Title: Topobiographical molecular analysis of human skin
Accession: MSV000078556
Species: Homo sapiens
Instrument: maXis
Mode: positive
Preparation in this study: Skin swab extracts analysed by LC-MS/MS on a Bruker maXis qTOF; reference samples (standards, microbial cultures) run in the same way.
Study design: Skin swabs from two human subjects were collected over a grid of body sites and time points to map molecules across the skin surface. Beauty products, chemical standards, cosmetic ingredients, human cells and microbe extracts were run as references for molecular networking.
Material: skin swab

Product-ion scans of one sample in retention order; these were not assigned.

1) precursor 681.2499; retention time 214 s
[365.1358, 1.000]
[337.1057, 0.465]
[366.1400, 0.221]
[261.1095, 0.120]
[409.2222, 0.116]
[679.2465, 0.109]
[203.1471, 0.101]
[221.0067, 0.097]
[477.2877, 0.097]
[677.1336, 0.097]

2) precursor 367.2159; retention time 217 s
[365.1355, 1.000]
[367.2129, 0.133]
[365.1975, 0.078]
[181.0001, 0.046]
[267.0771, 0.046]
[310.0983, 0.046]
[289.0663, 0.044]
[345.1593, 0.042]
[249.1518, 0.041]
[261.8226, 0.039]

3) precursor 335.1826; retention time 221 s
[151.0663, 1.000]
[333.1781, 0.865]
[149.0637, 0.807]
[150.0615, 0.615]
[181.0563, 0.519]
[109.1014, 0.442]
[151.0932, 0.423]
[188.9778, 0.423]
[161.0052, 0.404]
[291.1763, 0.404]

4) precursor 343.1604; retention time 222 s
[163.0743, 1.000]
[105.0326, 0.347]
[293.2044, 0.105]
[309.1642, 0.102]
[164.0781, 0.096]
[252.0951, 0.090]
[162.0718, 0.078]
[145.0643, 0.072]
[267.1622, 0.072]
[310.1194, 0.072]

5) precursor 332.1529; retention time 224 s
[149.0598, 1.000]
[105.0332, 0.277]
[209.1158, 0.170]
[150.0602, 0.135]
[182.0744, 0.096]
[127.1508, 0.085]
[193.0753, 0.085]
[210.0653, 0.085]
[217.1835, 0.085]
[303.1695, 0.085]

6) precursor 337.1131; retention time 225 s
[335.1800, 1.000]
[335.2176, 0.633]
[222.0841, 0.336]
[243.0847, 0.307]
[335.1006, 0.267]
[296.0452, 0.257]
[93.0706, 0.247]
[105.0348, 0.247]
[160.9876, 0.247]
[199.0698, 0.238]

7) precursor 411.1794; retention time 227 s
[217.0842, 1.000]
[218.0884, 0.328]
[253.1444, 0.105]
[345.2222, 0.105]
[124.0534, 0.098]
[219.2102, 0.094]
[159.0759, 0.090]
[285.1728, 0.090]
[385.1355, 0.090]
[101.9492, 0.086]

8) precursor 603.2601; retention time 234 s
[365.1340, 1.000]
[261.1077, 0.387]
[366.1419, 0.281]
[262.1122, 0.141]
[365.1879, 0.112]
[279.2258, 0.094]
[166.0883, 0.084]
[363.2012, 0.084]
[187.0121, 0.081]
[334.2166, 0.081]

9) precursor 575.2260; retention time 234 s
[337.1042, 1.000]
[261.1106, 0.530]
[338.1112, 0.180]
[335.1988, 0.122]
[339.1148, 0.096]
[460.1422, 0.081]
[365.1491, 0.078]
[337.1968, 0.075]
[453.9443, 0.075]
[532.2933, 0.075]

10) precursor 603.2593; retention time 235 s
[365.1354, 1.000]
[366.1381, 0.312]
[261.1081, 0.155]
[367.1678, 0.083]
[537.5498, 0.058]
[417.0183, 0.048]
[397.1053, 0.047]
[176.0665, 0.045]
[326.0266, 0.045]
[342.1036, 0.045]

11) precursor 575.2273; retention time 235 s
[337.1031, 1.000]
[261.1122, 0.459]
[338.1049, 0.369]
[262.1137, 0.194]
[365.1284, 0.138]
[339.1096, 0.127]
[528.9999, 0.119]
[133.0725, 0.104]
[267.1518, 0.093]
[395.2491, 0.093]

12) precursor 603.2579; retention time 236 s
[365.1347, 1.000]
[261.1098, 0.323]
[366.1384, 0.312]
[367.1332, 0.104]
[293.1741, 0.082]
[111.0415, 0.076]
[108.0158, 0.074]
[338.0919, 0.068]
[343.2041, 0.068]
[543.2723, 0.068]

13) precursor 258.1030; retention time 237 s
[163.0748, 1.000]
[105.0336, 0.458]
[239.1272, 0.301]
[258.0992, 0.264]
[164.0784, 0.191]
[240.1319, 0.179]
[241.1386, 0.050]
[160.9936, 0.040]
[188.9369, 0.040]
[125.0965, 0.037]

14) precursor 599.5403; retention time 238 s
[365.1349, 1.000]
[261.1090, 0.380]
[160.9943, 0.113]
[295.0867, 0.105]
[599.5410, 0.082]
[437.1442, 0.079]
[480.1595, 0.079]
[291.1663, 0.076]
[178.9994, 0.074]
[461.0855, 0.074]

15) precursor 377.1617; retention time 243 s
[258.0988, 1.000]
[259.1065, 0.185]
[295.0842, 0.183]
[277.0718, 0.133]
[105.0313, 0.126]
[352.0584, 0.101]
[215.0235, 0.086]
[249.1033, 0.086]
[160.9896, 0.084]
[209.0706, 0.072]

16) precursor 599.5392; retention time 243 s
[365.1364, 1.000]
[261.1082, 0.415]
[163.0766, 0.121]
[366.1386, 0.121]
[115.0413, 0.079]
[295.0847, 0.076]
[237.2179, 0.073]
[179.0127, 0.068]
[196.1044, 0.068]
[284.0244, 0.068]

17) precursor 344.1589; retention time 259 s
[163.0744, 1.000]
[164.0784, 0.244]
[105.0330, 0.223]
[256.1236, 0.101]
[175.1109, 0.094]
[125.1008, 0.091]
[307.1882, 0.087]
[325.2006, 0.087]
[267.1549, 0.080]
[179.0737, 0.077]

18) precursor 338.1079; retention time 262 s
[338.1057, 1.000]
[290.1777, 0.239]
[97.0622, 0.231]
[149.1272, 0.214]
[237.1074, 0.214]
[273.1521, 0.205]
[202.1026, 0.197]
[251.1424, 0.197]
[149.0607, 0.188]
[156.0732, 0.188]

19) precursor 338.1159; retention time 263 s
[295.2312, 1.000]
[168.1034, 0.914]
[293.1780, 0.886]
[273.1356, 0.829]
[192.1094, 0.771]
[189.0979, 0.686]
[205.1199, 0.686]
[336.1094, 0.657]
[109.1013, 0.629]
[303.1831, 0.629]

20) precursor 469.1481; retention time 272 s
[469.1464, 1.000]
[395.6564, 0.073]
[466.2404, 0.063]
[295.2007, 0.061]
[451.1864, 0.061]
[467.3470, 0.061]
[445.8677, 0.058]
[118.9121, 0.056]
[148.0486, 0.056]
[327.2161, 0.056]

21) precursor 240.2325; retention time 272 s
[240.2329, 1.000]
[163.0740, 0.392]
[183.1734, 0.132]
[105.0342, 0.126]
[164.0817, 0.085]
[199.1118, 0.063]
[117.0891, 0.058]
[163.0986, 0.058]
[176.9276, 0.054]
[99.0430, 0.049]

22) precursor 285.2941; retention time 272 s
[240.2318, 1.000]
[205.1273, 0.358]
[97.0662, 0.333]
[130.0801, 0.333]
[241.2590, 0.333]
[250.1006, 0.333]
[183.0766, 0.297]
[258.2475, 0.284]
[177.0202, 0.272]
[207.1113, 0.272]

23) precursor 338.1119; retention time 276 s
[298.1565, 1.000]
[296.2026, 0.889]
[305.2053, 0.889]
[175.0811, 0.815]
[183.0766, 0.815]
[193.1279, 0.815]
[197.0885, 0.815]
[296.1444, 0.815]
[321.1871, 0.815]
[111.0792, 0.778]

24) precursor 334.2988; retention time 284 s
[149.0597, 1.000]
[332.3171, 0.577]
[105.0319, 0.504]
[150.0630, 0.431]
[313.2072, 0.228]
[299.0668, 0.211]
[251.1362, 0.203]
[279.2357, 0.195]
[270.2711, 0.187]
[288.1981, 0.187]

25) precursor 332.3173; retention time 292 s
[332.3139, 1.000]
[149.0601, 0.397]
[105.0329, 0.234]
[315.2148, 0.094]
[199.0725, 0.080]
[141.1202, 0.072]
[217.1337, 0.072]
[236.0981, 0.072]
[270.2773, 0.072]
[248.9039, 0.069]

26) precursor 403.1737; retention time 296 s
[403.1722, 1.000]
[208.1025, 0.042]
[360.3203, 0.041]
[217.0662, 0.038]
[306.7005, 0.038]
[295.0536, 0.035]
[367.2492, 0.034]
[153.1236, 0.032]
[259.0820, 0.032]
[279.2356, 0.032]

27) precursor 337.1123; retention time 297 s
[335.2246, 1.000]
[331.1953, 0.438]
[157.0160, 0.406]
[317.1702, 0.390]
[135.0801, 0.375]
[247.1830, 0.375]
[314.1873, 0.375]
[204.1203, 0.359]
[249.0638, 0.359]
[261.2629, 0.344]

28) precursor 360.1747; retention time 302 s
[163.0752, 1.000]
[358.2927, 0.248]
[164.0758, 0.219]
[105.0326, 0.167]
[106.0375, 0.090]
[156.0706, 0.077]
[299.1884, 0.077]
[169.1206, 0.071]
[130.0686, 0.068]
[137.1005, 0.068]

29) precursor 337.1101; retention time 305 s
[335.2204, 1.000]
[295.1935, 0.698]
[105.0297, 0.547]
[312.7016, 0.509]
[111.0434, 0.490]
[151.1004, 0.472]
[207.0911, 0.453]
[115.0048, 0.434]
[140.0144, 0.415]
[222.0660, 0.415]

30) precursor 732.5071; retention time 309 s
[318.3000, 1.000]
[319.3045, 0.184]
[316.3179, 0.175]
[282.2793, 0.095]
[732.5015, 0.057]
[301.2934, 0.053]
[437.1894, 0.052]
[284.2787, 0.049]
[300.2909, 0.047]
[264.2696, 0.043]
